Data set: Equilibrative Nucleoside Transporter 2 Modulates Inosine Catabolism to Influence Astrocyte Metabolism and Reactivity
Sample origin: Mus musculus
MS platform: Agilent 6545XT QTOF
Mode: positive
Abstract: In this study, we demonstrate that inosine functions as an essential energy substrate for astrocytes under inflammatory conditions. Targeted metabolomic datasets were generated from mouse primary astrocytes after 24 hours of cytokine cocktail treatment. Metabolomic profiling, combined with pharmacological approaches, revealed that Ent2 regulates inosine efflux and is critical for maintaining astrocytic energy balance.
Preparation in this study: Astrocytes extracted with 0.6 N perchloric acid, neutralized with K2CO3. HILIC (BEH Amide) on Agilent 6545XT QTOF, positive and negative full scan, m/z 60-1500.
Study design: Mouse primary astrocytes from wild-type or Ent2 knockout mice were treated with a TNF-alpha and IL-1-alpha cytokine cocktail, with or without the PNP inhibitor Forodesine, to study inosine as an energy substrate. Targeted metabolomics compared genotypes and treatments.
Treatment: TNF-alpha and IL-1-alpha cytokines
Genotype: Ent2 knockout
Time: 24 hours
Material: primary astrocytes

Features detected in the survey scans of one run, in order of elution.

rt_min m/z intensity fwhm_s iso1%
10.78 182.081 4.4e2 48 -
10.78 125.096 3.8e2 5 -
10.78 195.138 2.9e2 5 -
10.79 153.091 4.2e2 10 -
10.80 123.054 3.6e2 4 -
10.81 107.086 3.4e2 14 -
10.82 55.054 3.7e2 3 -
10.83 425.362 3.0e2 8 -
10.84 115.076 4.2e2 10 -
10.84 121.039 3.2e2 11 -
10.84 337.141 2.7e2 4 -
10.84 438.099 2.4e2 4 -
10.85 194.117 8.8e2 355 -
10.87 129.102 3.3e2 8 -
10.87 111.044 2.6e2 3 -
10.89 79.054 4.7e2 10 -
10.90 121.064 2.5e2 7 -
10.91 152.070 3.7e2 36 -
10.91 137.097 3.0e2 3 -
10.92 136.062 3.6e2 13 -
10.92 195.122 3.0e2 4 -
10.92 427.376 2.9e2 16 -
10.93 183.102 3.3e2 9 -
10.94 116.071 3.5e2 7 -
10.94 160.901 3.3e2 12 -
10.95 100.076 4.0e2 6 -
10.96 77.038 6.2e2 10 -
10.97 125.071 3.2e2 6 -
10.98 195.138 3.2e2 13 -
10.99 111.044 2.7e2 5 -
11.00 203.222 3.8e2 12 -
11.02 129.102 3.5e2 8 -
11.03 112.076 3.9e2 9 -
11.05 137.096 3.4e2 5 -
11.06 128.070 3.8e2 7 -
11.07 108.044 3.5e2 11 -
11.08 251.981 3.4e2 3 -
11.08 195.122 3.1e2 5 -
11.09 136.062 3.5e2 5 -
11.09 244.932 2.5e2 2 -
11.13 138.951 4.0e2 41 -
11.13 70.066 2.8e2 10 -
11.14 223.045 3.5e2 16 -
11.16 170.117 3.1e2 6 -
11.16 112.076 3.0e2 4 -
11.17 115.076 3.6e2 6 -
11.17 382.876 3.3e2 3 -
11.17 55.054 3.7e2 15 -
11.18 114.091 3.0e2 6 -
11.19 121.064 3.5e2 7 -
11.19 137.097 3.1e2 6 -
11.20 116.071 3.4e2 17 -
11.21 129.101 3.1e2 5 -
11.22 136.062 3.8e2 6 -
11.22 160.901 3.2e2 9 -
11.23 125.071 4.2e2 12 -
11.26 202.105 2.7e2 7 -
11.27 125.096 3.3e2 2 -
11.27 115.076 3.7e2 2 -
11.29 127.075 5.1e2 157 -
11.30 123.117 3.0e2 6 -
11.31 438.100 4.4e2 73 -
11.32 139.094 3.5e2 4 -
11.32 98.975 2.8e2 3 -
11.33 79.054 4.4e2 57 -
11.34 183.102 3.3e2 8 -
11.35 382.876 2.6e2 4 -
11.36 304.899 8.5e2 152 -
11.37 156.961 3.7e2 5 -
11.37 111.044 3.8e2 18 -
11.37 137.097 3.6e2 3 -
11.38 124.076 4.1e2 41 -
11.39 399.347 8.8e2 137 -
11.40 413.265 5.0e2 100 -
11.40 112.076 5.0e2 10 -
11.41 425.362 7.3e2 26 -
11.42 114.092 3.0e2 12 -
11.44 222.113 7.7e2 346 -
11.45 152.070 3.6e2 13 -
11.45 382.877 2.9e2 4 -
11.47 447.344 7.4e2 29 -
11.47 449.358 6.5e2 20 -
11.47 123.116 3.7e2 15 -
11.47 70.066 3.3e2 4 -
11.50 195.138 3.0e2 3 -
11.51 463.318 3.2e2 11 -
11.52 182.081 3.5e2 4 -
11.53 100.076 4.6e2 43 -
11.53 152.070 3.1e2 2 -
11.54 109.064 4.1e2 6 -
11.55 237.192 2.5e2 6 -
11.56 128.070 4.6e2 26 -
11.57 619.181 4.1e2 74 -
11.58 85.065 3.0e2 12 -
11.59 418.102 2.6e2 4 -
11.60 382.876 3.5e2 11 -
11.61 137.097 3.2e2 5 -
11.62 111.080 5.9e2 18 -
11.62 436.112 4.6e2 98 -
11.62 179.106 3.2e2 3 -
